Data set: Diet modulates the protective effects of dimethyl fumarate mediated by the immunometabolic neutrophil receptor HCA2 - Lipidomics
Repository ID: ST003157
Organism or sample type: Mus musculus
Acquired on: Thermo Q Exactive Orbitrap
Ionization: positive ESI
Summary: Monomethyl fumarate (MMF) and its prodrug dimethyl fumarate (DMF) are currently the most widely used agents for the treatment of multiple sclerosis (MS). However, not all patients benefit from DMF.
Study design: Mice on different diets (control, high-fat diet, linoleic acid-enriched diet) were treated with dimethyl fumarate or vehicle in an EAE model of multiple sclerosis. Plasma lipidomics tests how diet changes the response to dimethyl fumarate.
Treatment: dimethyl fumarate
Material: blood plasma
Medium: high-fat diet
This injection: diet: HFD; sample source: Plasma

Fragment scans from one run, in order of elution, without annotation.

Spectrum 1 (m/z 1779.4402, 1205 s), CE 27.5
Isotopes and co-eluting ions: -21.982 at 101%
597.4932:21 621.4840:19 669.4875:18 875.7133:41 876.7210:20 901.7318:14 925.7279:100 926.7347:81 951.7532:29 1517.0671:13

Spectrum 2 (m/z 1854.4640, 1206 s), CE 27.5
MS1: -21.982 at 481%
133.1008:13 339.2887:15 503.1504:13 625.5280:20 647.5060:18 701.7596:14 828.1775:14 925.7258:92 951.7503:100 1053.4126:17

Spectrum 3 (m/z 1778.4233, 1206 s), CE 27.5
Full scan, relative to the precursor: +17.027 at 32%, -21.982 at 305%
575.5071:19 599.5061:33 600.5059:22 601.5183:23 647.5079:13 669.4951:15 875.7118:57 925.7303:100 951.7465:32 1334.4235:14

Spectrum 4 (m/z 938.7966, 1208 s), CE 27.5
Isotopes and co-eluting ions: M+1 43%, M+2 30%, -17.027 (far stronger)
91.9489:100 98.9025:26 400.7481:30 522.4185:34 833.7394:33

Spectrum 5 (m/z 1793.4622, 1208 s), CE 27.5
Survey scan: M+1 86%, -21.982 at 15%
330.7631:26 417.3807:26 567.9341:32 647.5021:51 797.7097:34 806.0843:32 827.0219:33 862.8871:32 951.7492:100 952.7486:92

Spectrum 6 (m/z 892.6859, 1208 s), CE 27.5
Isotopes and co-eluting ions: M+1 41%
82.9013:9 91.9512:100 97.9337:10 175.8022:10 221.0706:10 378.0138:12 656.1018:11 749.8229:11

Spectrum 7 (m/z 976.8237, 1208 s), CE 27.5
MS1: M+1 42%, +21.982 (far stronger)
77.8894:41 79.9944:40 91.9490:100 95.0857:46 739.7827:63 845.8864:53 912.7047:48

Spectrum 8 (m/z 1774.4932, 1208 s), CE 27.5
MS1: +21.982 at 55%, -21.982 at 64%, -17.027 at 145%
164.0606:61 409.3611:69 427.0228:69 503.2670:67 565.5757:79 588.4887:80 1107.0037:100 1342.9264:97 1528.7762:93

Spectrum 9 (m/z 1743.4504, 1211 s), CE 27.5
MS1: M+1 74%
168.2627:21 183.3456:22 372.0416:23 511.3196:27 751.5820:30 863.7161:53 864.7152:45 901.7278:100 902.7278:51 1226.8085:30

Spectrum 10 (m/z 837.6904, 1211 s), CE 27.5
91.9480:92 91.9536:100 184.0737:62 389.8271:57 480.9813:56 607.4777:66

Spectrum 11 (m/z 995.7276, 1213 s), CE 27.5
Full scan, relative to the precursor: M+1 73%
91.9510:10 95.0859:4 103.0825:5 135.1179:3 601.5173:9 623.4990:16 645.4858:12 647.5028:12 927.5667:4 927.7446:100

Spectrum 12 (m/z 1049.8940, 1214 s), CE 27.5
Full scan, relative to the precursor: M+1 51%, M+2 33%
86.0966:6 91.9530:5 125.0008:5 184.0740:100

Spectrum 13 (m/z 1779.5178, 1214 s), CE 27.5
203.1803:34 269.2277:29 313.2745:35 338.2776:26 575.5062:77 576.5074:100 577.5043:77 599.5089:25 602.5209:26 901.7333:54

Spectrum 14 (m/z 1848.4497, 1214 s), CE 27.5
160.4607:25 208.5310:23 227.8515:29 325.9894:30 377.2173:33 415.6049:30 703.5285:35 901.7311:100 1221.9490:42

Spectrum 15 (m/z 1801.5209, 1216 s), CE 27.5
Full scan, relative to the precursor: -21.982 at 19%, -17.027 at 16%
203.1801:44 269.2272:26 287.2383:22 337.2746:44 339.2899:30 575.5051:86 576.5098:25 601.5211:100 602.5248:33 623.5057:34

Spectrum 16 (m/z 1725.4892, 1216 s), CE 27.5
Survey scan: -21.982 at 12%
121.1011:16 203.1798:23 313.2746:19 337.2740:23 547.4757:28 549.4894:39 575.5057:100 576.5072:36 601.5216:51 602.5245:18

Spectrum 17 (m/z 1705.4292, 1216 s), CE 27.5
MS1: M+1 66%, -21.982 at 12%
575.5068:11 597.4890:14 645.4872:21 799.6848:10 825.7026:26 826.7037:19 901.7286:100 902.7341:71 927.7434:54 928.7457:39

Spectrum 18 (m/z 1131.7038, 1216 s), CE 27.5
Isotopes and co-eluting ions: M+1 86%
79.9856:7 80.9609:8 90.9770:100 91.9499:41 125.1146:7 158.9647:75 219.1733:10 226.9529:20 240.0685:8 927.7365:14

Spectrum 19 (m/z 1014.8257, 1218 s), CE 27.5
91.9536:100 116.1499:25 235.7510:33 422.2681:26 884.7302:32

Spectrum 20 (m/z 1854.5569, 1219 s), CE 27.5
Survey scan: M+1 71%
203.1801:36 287.2388:30 337.2767:74 339.2925:58 378.9984:29 545.6763:29 601.5232:100 651.5323:35 652.5397:36 1533.5659:38

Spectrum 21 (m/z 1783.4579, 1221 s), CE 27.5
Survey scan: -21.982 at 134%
599.5051:33 600.5084:49 601.5180:83 602.5236:100 603.5272:53 604.5317:17 901.7271:23 903.7422:27 927.7441:37 928.7496:21

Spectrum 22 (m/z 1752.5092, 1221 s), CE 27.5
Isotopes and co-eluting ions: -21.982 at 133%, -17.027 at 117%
203.1801:10 239.2377:10 263.2373:11 337.2754:10 573.4893:9 575.5052:100 576.5078:23 599.5063:41 600.5117:9 601.5203:41

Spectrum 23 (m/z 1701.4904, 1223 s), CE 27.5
263.2378:18 547.4725:14 549.4893:30 573.4891:28 575.5052:100 576.5089:38 599.5058:47 600.5086:19 601.5208:32 602.5248:12

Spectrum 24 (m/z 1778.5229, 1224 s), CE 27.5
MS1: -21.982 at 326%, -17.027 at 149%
123.1172:11 263.2375:13 575.5051:100 576.5091:28 599.5041:45 600.5051:10 601.5211:60 602.5256:12 625.5215:13 649.5234:12

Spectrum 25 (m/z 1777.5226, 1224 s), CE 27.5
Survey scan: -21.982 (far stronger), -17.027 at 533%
123.1167:6 263.2380:9 313.2762:6 337.2744:7 575.5059:100 599.5053:30 601.5206:29 623.5086:6 625.5231:10 649.5244:14

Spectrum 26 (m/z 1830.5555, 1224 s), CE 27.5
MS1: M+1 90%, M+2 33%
135.1169:13 203.1800:10 263.2385:11 337.2749:11 339.2903:16 599.5060:34 600.5125:11 601.5211:100 602.5240:32 649.5215:14

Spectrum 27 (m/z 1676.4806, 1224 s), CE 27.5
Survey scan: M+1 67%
523.4742:16 547.4749:21 549.4907:16 575.5059:100 576.5100:52 599.5038:43 600.5101:16 601.5219:10 603.5104:11 819.2035:11

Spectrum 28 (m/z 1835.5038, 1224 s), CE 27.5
601.5226:14 623.5098:20 649.5185:10 671.5060:14 903.7462:52 904.7545:15 953.7599:100 954.7633:61 979.7864:27 980.7800:14

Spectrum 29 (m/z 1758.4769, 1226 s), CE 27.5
575.5050:9 597.4875:15 599.5052:11 601.5195:12 621.4873:24 623.5029:21 877.7285:82 878.7313:43 903.7441:100 904.7474:56

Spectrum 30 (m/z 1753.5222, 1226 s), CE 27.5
121.1017:10 123.1172:10 135.1172:8 263.2378:21 575.5054:82 576.5089:25 599.5054:93 600.5089:35 601.5209:100 602.5244:35

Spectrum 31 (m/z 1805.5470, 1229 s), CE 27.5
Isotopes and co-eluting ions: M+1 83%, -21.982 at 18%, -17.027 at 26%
135.1171:16 265.2537:14 575.5048:34 576.5097:22 599.5059:49 600.5138:14 601.5214:100 602.5234:23 625.5222:21 627.5363:27

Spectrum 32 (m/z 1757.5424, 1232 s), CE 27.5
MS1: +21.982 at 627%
575.5050:63 576.5094:60 577.5142:35 599.5098:31 600.5084:75 601.5182:100 602.5240:80 603.5314:40 877.7292:54 903.7463:68

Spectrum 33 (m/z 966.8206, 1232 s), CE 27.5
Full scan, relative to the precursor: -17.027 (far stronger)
91.9473:55 91.9534:100 428.5273:27 480.1500:26 656.7324:31 759.7162:24 788.0420:34 923.4312:35

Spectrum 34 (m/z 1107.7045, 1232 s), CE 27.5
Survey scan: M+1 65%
90.9769:100 91.9527:50 96.9810:8 158.9645:100 226.9523:27 378.3432:9 666.5986:9 889.4279:9 903.7425:11 907.4117:10

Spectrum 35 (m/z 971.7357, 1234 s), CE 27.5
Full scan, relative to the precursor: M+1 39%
91.9501:13 91.9553:7 438.0843:6 515.2340:6 601.5283:9 621.4863:9 623.5023:15 805.1636:7 879.7480:6 903.7432:100

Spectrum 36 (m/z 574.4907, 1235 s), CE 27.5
57.0705:78 69.0703:61 71.0861:84 81.0702:91 91.9486:84 91.9544:68 93.0701:65 95.0860:100 121.1015:69 574.4936:59

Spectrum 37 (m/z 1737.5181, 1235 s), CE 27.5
121.1012:27 191.4998:39 194.4195:39 225.0432:100 239.0960:87 299.0607:49 303.2339:41

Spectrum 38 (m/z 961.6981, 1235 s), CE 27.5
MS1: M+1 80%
68.0393:17 80.9483:36 91.9527:100 212.8267:18 253.2354:21 308.8728:19 564.9109:21 617.1025:23 903.7406:34

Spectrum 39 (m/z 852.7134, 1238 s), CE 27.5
91.9533:100 137.9956:22 452.5098:26 555.2032:27 852.7224:65

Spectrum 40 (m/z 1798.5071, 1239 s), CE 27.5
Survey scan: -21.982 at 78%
423.3504:23 441.6784:22 618.8337:25 647.4937:25 761.5419:24 891.7399:51 892.7415:33 929.7618:100 930.7670:58 1440.0365:28

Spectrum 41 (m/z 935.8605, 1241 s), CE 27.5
67.0546:44 79.0543:49 81.0703:77 83.0858:42 91.9521:100 95.0861:97 109.1018:81 121.1014:47 374.2627:47 689.9373:41

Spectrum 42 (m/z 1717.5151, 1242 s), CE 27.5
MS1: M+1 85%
592.5333:4 601.5202:11 603.5329:6 623.5035:17 625.5193:7 834.7557:24 903.7448:13 904.7481:20 905.7596:100 906.7602:5

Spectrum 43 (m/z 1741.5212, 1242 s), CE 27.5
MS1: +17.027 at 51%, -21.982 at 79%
603.5396:7 625.5168:10 626.5187:6 645.4877:6 647.5023:9 649.5182:7 834.7546:11 835.7539:7 929.7603:100 930.7644:74

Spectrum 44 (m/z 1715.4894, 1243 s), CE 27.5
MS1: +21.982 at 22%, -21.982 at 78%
265.2530:15 570.5492:34 571.5525:40 601.5214:72 602.5247:100 603.5325:71 604.5396:46 605.5419:20 834.7565:17 903.7446:77

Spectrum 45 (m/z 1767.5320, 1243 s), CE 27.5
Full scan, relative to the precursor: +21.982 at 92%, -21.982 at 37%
603.5334:7 651.5384:13 733.0324:7 880.7473:7 881.7548:9 907.7715:15 908.7706:14 909.7743:10 955.7759:100 1388.9258:7

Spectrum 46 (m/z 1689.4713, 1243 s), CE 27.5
523.4747:40 570.5499:85 571.5522:91 575.5048:84 576.5085:95 577.5168:100 578.5231:75 601.5211:52 602.5239:70 603.5302:38

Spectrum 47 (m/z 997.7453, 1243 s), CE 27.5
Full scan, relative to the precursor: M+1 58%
91.9540:61 137.1677:18 144.9144:21 199.7710:22 332.9019:22 361.2265:21 420.1859:20 647.5009:29 760.6045:27 929.7600:100

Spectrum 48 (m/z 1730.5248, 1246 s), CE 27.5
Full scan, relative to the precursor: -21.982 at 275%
265.2537:11 300.7256:11 391.7206:12 551.5076:20 575.5058:81 577.5198:95 585.8813:12 601.5191:100 726.2961:13 862.1472:12

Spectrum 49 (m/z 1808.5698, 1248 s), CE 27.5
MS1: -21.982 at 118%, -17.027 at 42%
135.1173:22 265.2531:27 339.2891:23 577.5193:59 578.5242:22 601.5198:93 602.5236:30 603.5360:100 604.5431:31 651.5358:26

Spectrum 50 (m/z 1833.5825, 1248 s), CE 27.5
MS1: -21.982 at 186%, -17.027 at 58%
339.2905:25 575.5048:17 577.5195:24 601.5207:52 602.5248:18 603.5342:100 604.5385:26 629.5566:29 651.5352:21 1397.4576:15

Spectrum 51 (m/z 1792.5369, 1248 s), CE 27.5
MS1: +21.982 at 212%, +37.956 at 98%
623.5077:14 624.5071:16 625.5139:15 881.7421:11 905.7573:32 906.7648:87 907.7667:100 908.7629:44 932.7878:14 933.7874:18

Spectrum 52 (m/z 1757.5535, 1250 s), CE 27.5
265.2532:12 575.5053:40 576.5087:12 577.5205:39 578.5246:12 599.5048:14 601.5208:100 602.5239:32 603.5362:58 604.5400:20

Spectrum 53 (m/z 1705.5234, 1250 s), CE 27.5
239.2378:10 263.2378:8 551.5052:29 552.5077:10 575.5054:100 576.5089:36 577.5206:41 578.5234:14 601.5206:41 602.5245:19

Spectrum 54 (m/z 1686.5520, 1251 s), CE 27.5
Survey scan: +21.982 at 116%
523.4733:39 570.5492:96 571.5507:36 575.5045:100 576.5073:50 577.5201:92 578.5242:28 601.5220:92 602.5245:49 855.7446:18

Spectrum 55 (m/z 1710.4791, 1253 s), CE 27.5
575.5054:16 597.4893:27 598.4880:9 599.5044:8 601.5226:8 623.5024:12 853.7288:81 854.7329:49 879.7446:100 880.7477:72

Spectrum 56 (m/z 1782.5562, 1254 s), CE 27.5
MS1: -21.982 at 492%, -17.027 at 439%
518.3769:20 575.5065:52 577.5178:100 578.5241:39 599.5058:45 601.5214:75 603.5359:56 699.1711:21 1129.5221:22 1340.7900:27

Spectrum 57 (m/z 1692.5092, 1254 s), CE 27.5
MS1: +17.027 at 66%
563.5043:39 575.5068:61 577.5240:77 601.5257:46 603.5367:31 608.2271:25 834.7563:34 835.7538:40 879.7488:78 880.7632:100

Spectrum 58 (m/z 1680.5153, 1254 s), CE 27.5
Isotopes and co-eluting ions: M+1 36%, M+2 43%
239.2389:13 513.0156:16 549.4902:18 551.5067:49 569.7802:17 575.5074:100 576.5135:28 810.9856:21 955.3812:21 1179.9783:20

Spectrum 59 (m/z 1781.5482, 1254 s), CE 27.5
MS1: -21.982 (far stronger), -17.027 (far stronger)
208.0515:27 305.2084:30 454.9724:33 496.7672:27 536.8907:39 577.5205:100 601.5232:57 603.5374:49 1342.1683:42

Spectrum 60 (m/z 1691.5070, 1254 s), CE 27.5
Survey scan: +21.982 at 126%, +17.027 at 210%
427.6828:11 614.9936:10 623.5078:13 812.5250:11 834.7612:28 879.7434:100 1083.2921:11 1105.9716:12 1218.1936:12 1470.0133:12

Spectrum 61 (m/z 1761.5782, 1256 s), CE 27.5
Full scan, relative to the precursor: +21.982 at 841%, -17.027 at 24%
575.5074:44 576.5108:56 577.5198:55 578.5211:44 601.5221:86 602.5212:100 603.5355:86 604.5400:80 879.7474:52 905.7663:54

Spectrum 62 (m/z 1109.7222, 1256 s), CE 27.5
90.9769:100 91.9509:90 119.1383:9 158.9646:83 226.9517:23 473.3366:9

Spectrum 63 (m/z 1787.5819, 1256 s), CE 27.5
599.5042:26 601.5204:60 602.5235:34 603.5373:100 604.5424:70 605.5460:41 905.7660:95 929.7633:62 930.7708:32 933.3726:26

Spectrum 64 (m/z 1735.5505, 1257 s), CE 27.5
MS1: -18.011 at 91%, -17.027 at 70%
576.5110:72 577.5212:63 579.5264:50 601.5242:50 602.5291:47 603.5339:55 653.4717:48 879.7452:100 956.8065:62 1293.9702:53

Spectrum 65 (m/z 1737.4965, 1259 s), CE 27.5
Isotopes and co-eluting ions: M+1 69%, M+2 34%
151.9204:11 163.8913:11 182.7709:13 193.8425:12 264.5324:13 310.5738:14 879.7491:100 880.7505:46 905.7591:22 906.7842:23

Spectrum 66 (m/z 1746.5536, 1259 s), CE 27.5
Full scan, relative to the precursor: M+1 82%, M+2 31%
280.5721:41 407.6014:43 487.8105:53 564.5933:47 575.5028:47 577.5226:49 601.5243:100 603.5409:67 891.9031:49 958.9014:60

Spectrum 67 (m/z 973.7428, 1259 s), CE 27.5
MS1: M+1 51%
91.9480:21 91.9536:41 205.9804:12 295.8934:13 463.1212:11 625.5203:16 656.4590:14 905.7578:100

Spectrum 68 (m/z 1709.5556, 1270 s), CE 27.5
121.1009:3 123.1172:3 239.2375:6 265.2536:8 551.5066:30 575.5067:10 577.5207:100 579.5386:10 603.5377:48 605.5485:4

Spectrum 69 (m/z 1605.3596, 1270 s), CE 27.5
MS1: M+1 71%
603.5300:12 623.5030:8 625.5159:7 626.5256:7 731.9933:8 771.6726:7 907.7775:96 908.7784:100 1089.6715:8 1462.5806:8

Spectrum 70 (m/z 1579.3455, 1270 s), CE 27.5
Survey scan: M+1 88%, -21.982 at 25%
185.3425:4 218.6172:4 459.8207:5 577.5209:9 599.5070:15 603.5405:7 625.5271:10 881.7599:97 882.7663:100 907.7743:6

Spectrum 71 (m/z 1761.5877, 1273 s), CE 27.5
269.9285:31 480.6380:32 504.8460:42 577.5186:100 579.5330:37 600.7154:35 603.5379:99 936.5868:41 1291.1586:41 1586.9843:43

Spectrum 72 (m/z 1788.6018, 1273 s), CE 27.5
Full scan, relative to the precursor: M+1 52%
131.9702:36 146.5886:34 259.8527:48 603.5453:100 605.5526:67 888.1223:63 1218.0161:72 1547.4600:77

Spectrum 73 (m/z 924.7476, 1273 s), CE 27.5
67.0545:30 81.0703:44 83.0859:27 91.9491:100 95.0858:29 185.0141:30 192.0152:32 603.5358:39

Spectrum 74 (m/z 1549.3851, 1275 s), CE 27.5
265.2543:27 294.6986:23 305.8810:23 317.0808:22 529.3000:24 577.5231:100 579.5354:34 603.5358:80 604.5441:38 1287.8588:29

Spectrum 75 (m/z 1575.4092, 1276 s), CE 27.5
245.8685:37 361.4899:37 514.0712:35 601.5217:52 603.5416:100 605.5508:57 648.5778:36 1125.3202:38 1427.9927:54 1465.3400:39

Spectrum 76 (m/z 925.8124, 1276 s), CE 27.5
91.9525:100 95.0857:12 97.0227:12 149.9358:13 302.8558:13 460.1606:15 660.6700:15 715.1598:14

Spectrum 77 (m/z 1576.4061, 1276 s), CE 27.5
355.7352:39 384.4666:41 414.0605:45 521.4362:59 603.5385:100 604.5406:86 605.5513:82 650.7931:50 1368.3290:66 1544.5485:70

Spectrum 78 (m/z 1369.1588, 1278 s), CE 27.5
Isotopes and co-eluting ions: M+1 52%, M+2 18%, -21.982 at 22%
109.1018:3 147.1173:3 161.1330:3 327.2303:91 328.2337:26 369.3531:7 370.3560:7 371.3600:5 695.5761:100 696.5793:97

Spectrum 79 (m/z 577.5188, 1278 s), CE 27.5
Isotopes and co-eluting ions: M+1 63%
57.0704:68 67.0546:44 69.0702:47 71.0859:67 81.0702:70 83.0858:63 95.0859:100 97.1015:47 109.1017:58 577.5138:67

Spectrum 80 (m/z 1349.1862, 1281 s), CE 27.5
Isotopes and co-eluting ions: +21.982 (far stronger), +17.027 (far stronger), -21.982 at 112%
109.1013:38 147.1171:41 161.1337:37 264.8440:30 348.1255:33 350.0011:33 369.3528:71 370.3560:100 371.3621:40 914.0474:35

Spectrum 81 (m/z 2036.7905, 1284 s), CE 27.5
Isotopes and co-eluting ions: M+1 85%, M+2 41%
147.1173:11 149.1331:5 161.1330:11 175.1487:6 203.1798:4 215.1803:4 233.2267:4 243.2118:6 369.3528:100 370.3562:12

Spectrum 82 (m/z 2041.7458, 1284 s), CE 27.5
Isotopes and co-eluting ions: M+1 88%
327.2302:40 328.2338:3 369.3527:6 370.3560:3 695.5760:100 696.5794:22

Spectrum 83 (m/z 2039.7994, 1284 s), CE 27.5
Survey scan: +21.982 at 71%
147.1173:15 149.1326:6 161.1331:14 215.1804:7 233.2262:6 243.2116:7 259.2424:6 369.3524:100 370.3556:66 371.3574:13

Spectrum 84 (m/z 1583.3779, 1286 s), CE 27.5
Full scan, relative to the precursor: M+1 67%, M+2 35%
599.5109:5 603.5344:9 605.5533:12 625.5178:11 627.5360:16 628.5362:9 883.7764:28 884.7789:31 909.7911:100 910.7923:79

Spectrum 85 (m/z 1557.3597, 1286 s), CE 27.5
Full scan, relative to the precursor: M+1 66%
577.5247:7 579.5374:8 599.5057:8 600.5045:11 601.5209:10 627.5375:11 857.7531:8 883.7731:91 884.7762:100 1096.2147:7

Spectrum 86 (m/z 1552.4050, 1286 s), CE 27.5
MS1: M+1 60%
109.1013:18 527.1764:19 577.5234:100 578.5250:75 579.5385:93 580.5407:86 605.5474:97 606.5616:85 723.4159:23 997.4114:27

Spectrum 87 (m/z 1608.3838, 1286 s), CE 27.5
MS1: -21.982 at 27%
151.0221:5 269.0344:6 462.0195:7 625.5197:14 627.5329:14 909.7899:100 935.8104:57 985.3529:9 1308.7460:10 1383.8818:10

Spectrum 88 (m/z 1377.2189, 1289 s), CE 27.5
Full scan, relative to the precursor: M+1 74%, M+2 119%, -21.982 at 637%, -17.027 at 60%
233.9062:72 369.3548:100 624.2992:98 839.8940:89

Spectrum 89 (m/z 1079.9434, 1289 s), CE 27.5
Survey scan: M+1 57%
86.0970:5 91.9520:15 125.0003:4 184.0739:100 192.8230:3 385.9354:3 477.2711:3 899.6184:4 916.5638:3 954.3769:4

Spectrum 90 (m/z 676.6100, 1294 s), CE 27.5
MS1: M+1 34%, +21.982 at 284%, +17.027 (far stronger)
81.0702:81 91.9483:57 91.9542:72 95.0860:83 109.1017:93 163.1495:43 203.1811:35 305.2474:43 515.7665:34 676.6108:100

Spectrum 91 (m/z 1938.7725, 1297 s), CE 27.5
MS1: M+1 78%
135.1172:7 147.1174:11 161.1331:9 175.1488:5 189.1643:5 203.1802:5 243.2117:6 259.2419:4 369.3528:100 370.3557:16

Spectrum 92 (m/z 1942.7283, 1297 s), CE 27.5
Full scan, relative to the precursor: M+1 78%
147.1168:10 303.2318:32 369.3535:66 370.3561:68 371.3609:26 671.5767:100 884.1716:9 1343.5117:12 1437.0858:10 1909.3005:12

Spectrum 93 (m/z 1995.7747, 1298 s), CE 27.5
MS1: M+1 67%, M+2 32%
303.2307:18 327.2304:8 329.2460:27 369.3554:16 370.3566:15 671.5762:78 672.5800:24 696.5811:13 697.5907:100 698.5952:27

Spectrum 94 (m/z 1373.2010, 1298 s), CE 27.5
327.2320:30 332.8496:13 355.2609:33 621.2212:14 645.6409:13 672.5791:16 723.6078:72 724.6129:100 1040.2726:14 1050.9103:15

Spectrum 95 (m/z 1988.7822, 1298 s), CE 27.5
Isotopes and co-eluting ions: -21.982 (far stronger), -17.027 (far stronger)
147.1171:12 161.1329:13 175.1482:6 259.2440:6 369.3524:100 370.3565:10 394.5202:5 402.7885:5 425.4252:5 1486.0836:7

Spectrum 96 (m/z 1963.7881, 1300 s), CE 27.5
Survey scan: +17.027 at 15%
135.1173:7 147.1173:10 149.1330:4 161.1330:10 175.1488:5 203.1801:4 233.2270:4 243.2115:6 369.3528:100 370.3560:14

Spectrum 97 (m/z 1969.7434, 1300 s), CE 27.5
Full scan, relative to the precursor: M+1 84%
303.2303:33 304.2338:3 369.3527:10 370.3560:7 371.3612:3 671.5764:100 672.5789:24

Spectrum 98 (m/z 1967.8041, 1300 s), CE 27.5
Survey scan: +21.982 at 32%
135.1173:9 147.1173:14 149.1332:7 161.1332:14 175.1488:7 203.1798:5 243.2110:8 369.3527:100 370.3561:54 371.3618:14

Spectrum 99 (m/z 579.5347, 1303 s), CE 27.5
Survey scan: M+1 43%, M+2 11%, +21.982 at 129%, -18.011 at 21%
57.0704:100 71.0858:93 81.0701:45 83.0858:41 85.1015:66 95.0859:74 97.1016:22 109.1015:39 123.1174:24 579.5289:53

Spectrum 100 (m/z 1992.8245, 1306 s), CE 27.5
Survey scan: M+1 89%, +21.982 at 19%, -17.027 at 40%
161.1326:15 243.2120:12 369.3517:100 370.3545:18 397.3846:34 398.3883:11 519.2917:10 778.6364:13 817.3021:10 1499.6438:11
